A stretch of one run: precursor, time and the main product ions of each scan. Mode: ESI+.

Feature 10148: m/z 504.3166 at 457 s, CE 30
strong (>30%): 88.1122 59.0605 97.0646 279.7606

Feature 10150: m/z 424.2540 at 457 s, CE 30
strong (>30%): 404.1465 89.0604 357.9687 88.1121 418.3333 349.3116

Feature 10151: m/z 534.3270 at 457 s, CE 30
strong (>30%): 88.1123 102.1275 59.0608 417.3752 77.0965 345.7336 456.9844

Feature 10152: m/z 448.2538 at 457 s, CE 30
strong (>30%): 88.1121
medium (5-30%): 99.0450 142.1104 373.6933

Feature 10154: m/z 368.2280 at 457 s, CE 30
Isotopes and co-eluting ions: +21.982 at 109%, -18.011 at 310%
strong (>30%): 234.7226 90.3155 112.2823 191.4859 85.6807

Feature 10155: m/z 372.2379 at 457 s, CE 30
strong (>30%): 88.1122 102.1276 73.0954 126.9872
medium (5-30%): 351.2657

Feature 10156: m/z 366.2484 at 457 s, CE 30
strong (>30%): 284.2945 105.1255 156.1507

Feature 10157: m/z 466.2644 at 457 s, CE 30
strong (>30%): 422.1411 53.7666 58.4167 78.2270 73.4010

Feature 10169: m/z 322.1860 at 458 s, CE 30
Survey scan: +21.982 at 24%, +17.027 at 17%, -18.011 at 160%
strong (>30%): 56.7639 228.3094 52.9965 69.1143

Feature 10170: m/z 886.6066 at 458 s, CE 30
strong (>30%): 184.0732
medium (5-30%): 119.0855

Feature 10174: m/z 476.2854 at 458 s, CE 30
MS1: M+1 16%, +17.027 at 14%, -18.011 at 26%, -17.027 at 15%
strong (>30%): 88.1121 141.7516 145.2781 57.9552 63.5383

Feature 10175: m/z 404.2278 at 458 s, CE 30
strong (>30%): 88.1121 71.5873 52.2178 219.1489 72.5993 203.9576

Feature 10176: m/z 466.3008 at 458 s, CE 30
strong (>30%): 358.9592 162.0749 218.0827 212.1588

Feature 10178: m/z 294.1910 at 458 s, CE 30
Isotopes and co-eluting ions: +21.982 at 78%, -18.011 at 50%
strong (>30%): 201.8542 164.0058 76.8931 84.0321

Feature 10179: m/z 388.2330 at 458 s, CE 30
strong (>30%): 88.1120
medium (5-30%): 116.9715 74.0959 133.5665

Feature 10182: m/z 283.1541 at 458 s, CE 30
strong (>30%): 104.9921 110.4365 98.1530 101.3359 213.3642 84.6558 93.5961 100.0386

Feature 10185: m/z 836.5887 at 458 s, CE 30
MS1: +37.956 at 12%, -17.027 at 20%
strong (>30%): 184.0731

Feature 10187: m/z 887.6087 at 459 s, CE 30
strong (>30%): 184.0733
medium (5-30%): 185.0765 829.5504
weak (<5%): 674.2684

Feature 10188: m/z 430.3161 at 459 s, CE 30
strong (>30%): 88.1120 102.1279 186.2107 189.9686

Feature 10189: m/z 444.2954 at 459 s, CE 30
strong (>30%): 88.1118 420.6924 421.7321

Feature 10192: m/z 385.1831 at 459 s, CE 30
strong (>30%): 109.0650 97.0647 54.9016 261.0182

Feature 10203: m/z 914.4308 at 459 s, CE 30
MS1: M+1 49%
strong (>30%): 119.0855 869.3759
medium (5-30%): 751.2973 673.2472 633.2136 870.3792 539.1753 791.3284 341.1296 226.9872

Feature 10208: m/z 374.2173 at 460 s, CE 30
strong (>30%): 88.1120 63.2989 197.5693

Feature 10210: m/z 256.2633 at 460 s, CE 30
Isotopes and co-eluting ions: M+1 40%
strong (>30%): 256.2642
medium (5-30%): 51.9008 127.8214 62.5559 116.2943

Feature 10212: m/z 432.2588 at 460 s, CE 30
strong (>30%): 88.1121 102.1272 59.0604 99.0439 423.9224 185.1837

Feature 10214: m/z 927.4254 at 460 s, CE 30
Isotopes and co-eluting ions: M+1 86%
strong (>30%): 214.5437 452.6664 730.4984

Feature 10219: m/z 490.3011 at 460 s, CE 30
strong (>30%): 88.1122 389.4604 464.5310 114.6186 72.3962 118.6786 76.6515

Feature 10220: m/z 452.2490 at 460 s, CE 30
strong (>30%): 133.0858 239.1497 67.0569 265.9162 77.0095 336.8207 271.9711

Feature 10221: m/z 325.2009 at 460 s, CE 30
strong (>30%): 262.2893 123.0802 68.0829 60.0724 289.0494 231.7770 279.6972

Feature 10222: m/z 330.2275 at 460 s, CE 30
strong (>30%): 95.0932

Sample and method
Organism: Caenorhabditis elegans
MS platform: Thermo Orbitrap ID-X Tribrid
This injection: time: day 1 adult; material: whole worms (day 1 adults); genotype: osm-8(dr170) mutant; method: positive mode lipidomics, C18; medium: NGM plates with OP50, 51 mM NaCl; chromatography: Reversed phase; Thermo Accucore Vanquish C18+ UHPLC (100 x 2.1mm, 1.5um)
Project: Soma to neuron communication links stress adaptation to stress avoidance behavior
